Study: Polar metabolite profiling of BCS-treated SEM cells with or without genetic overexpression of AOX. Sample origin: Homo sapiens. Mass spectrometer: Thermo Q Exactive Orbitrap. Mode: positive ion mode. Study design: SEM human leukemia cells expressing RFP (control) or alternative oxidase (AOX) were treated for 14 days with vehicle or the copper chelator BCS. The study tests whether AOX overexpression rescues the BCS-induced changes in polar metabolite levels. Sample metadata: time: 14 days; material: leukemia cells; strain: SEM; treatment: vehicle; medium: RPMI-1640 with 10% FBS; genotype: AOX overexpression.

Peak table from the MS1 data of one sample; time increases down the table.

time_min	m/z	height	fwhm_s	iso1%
9.09	208.045	3.4e5	19	-
9.09	168.011	2.8e5	19	-
9.09	92.016	2.1e5	10	-
9.09	476.068	1.9e5	12	-
9.09	384.075	1.8e5	15	-
9.09	306.080	1.6e5	18	-
9.09	178.070	1.5e5	16	-
9.09	366.064	1.5e5	15	-
9.09	260.075	1.3e5	10	-
9.09	502.029	1.2e5	10	-
9.09	233.112	1.2e5	16	-
9.09	456.059	1.0e5	18	-
9.09	185.055	9.9e4	13	-
9.09	182.044	9.0e4	7	-
9.09	338.093	8.4e4	18	-
9.09	370.095	8.3e4	6	-
9.12	204.043	4.8e5	40	-
9.12	363.060	3.9e5	28	-
9.12	413.035	3.5e5	19	-
9.12	177.045	2.7e5	12	-
9.12	177.032	2.6e5	9	-
9.12	374.128	2.0e5	9	-
9.12	447.344	1.5e5	28	-
9.12	436.020	1.1e5	12	-
9.12	177.101	8.8e4	10	-
9.12	150.127	6.8e4	7	-
9.14	430.062	5.0e5	22	-
9.14	200.024	3.9e5	29	-
9.14	248.034	2.4e5	9	-
9.14	322.075	2.3e5	18	-
9.14	500.053	2.2e5	15	-
9.14	291.081	1.3e5	12	-
9.14	217.081	1.2e5	31	-
9.14	342.101	8.7e4	13	-
9.14	83.270	8.4e4	15	-
9.17	209.076	5.1e5	25	-
9.17	146.092	5.1e5	15	-
9.17	97.028	3.0e5	22	-
9.17	182.057	1.9e5	9	-
9.17	374.038	1.8e5	15	-
9.17	365.080	1.5e5	9	-
9.17	147.063	1.5e5	15	-
9.17	738.127	1.3e5	7	-
9.17	358.055	1.2e5	15	-
9.19	130.009	4.2e5	15	-
9.19	386.090	4.1e5	18	-
9.19	395.024	3.6e5	19	-
9.19	147.028	3.3e5	16	-
9.19	391.016	2.7e5	31	-
9.19	176.055	2.6e5	19	-
9.19	391.045	2.3e5	29	-
9.19	418.959	2.1e5	19	-
9.19	744.087	1.9e5	24	-
9.19	593.038	1.7e5	13	-
9.19	383.090	1.5e5	10	-
9.19	333.045	1.3e5	7	-
9.19	412.051	1.2e5	12	-
9.19	189.050	9.7e4	29	-
9.22	90.091	3.6e5	32	-
9.22	85.052	3.3e5	9	-
9.22	83.060	2.5e5	58	-
9.22	588.083	1.8e5	16	-
9.22	80.049	1.8e5	13	-
9.22	570.071	1.5e5	21	-
9.22	372.543	1.5e5	16	-
9.22	575.027	1.2e5	22	-
9.22	313.010	1.0e5	13	-
9.22	73.064	7.5e4	46	-
9.22	314.981	6.8e4	13	-
9.24	435.017	5.5e5	29	-
9.24	258.071	3.0e5	9	-
9.24	507.124	2.4e5	12	-
9.24	377.026	1.6e5	22	-
9.24	218.995	1.4e5	21	-
9.24	124.039	1.3e5	40	-
9.24	175.005	1.2e5	25	-
9.24	173.091	1.0e5	19	-
9.24	73.028	9.3e4	15	-
9.27	158.153	4.4e5	16	-
9.27	112.039	2.5e5	16	-
9.27	276.039	2.5e5	19	-
9.27	200.068	2.2e5	7	-
9.27	220.081	1.9e5	15	-
9.27	75.031	1.9e5	10	-
9.27	178.122	1.5e5	15	-
9.27	73.788	1.2e5	10	-
9.27	155.106	1.2e5	27	-
9.27	138.055	1.2e5	34	-
9.27	149.117	9.9e4	92	-
9.27	168.067	8.5e4	12	-
9.29	216.062	3.4e5	9	-
9.29	73.789	3.3e5	12	-
9.29	276.070	2.2e5	35	-
9.29	259.091	1.6e5	25	-
9.29	73.901	1.0e5	6	-
9.29	72.044	6.7e4	10	-
9.31	372.042	4.6e5	19	-
9.31	416.066	4.1e5	27	25
9.31	364.054	3.3e5	18	47
9.31	284.529	2.7e5	15	-
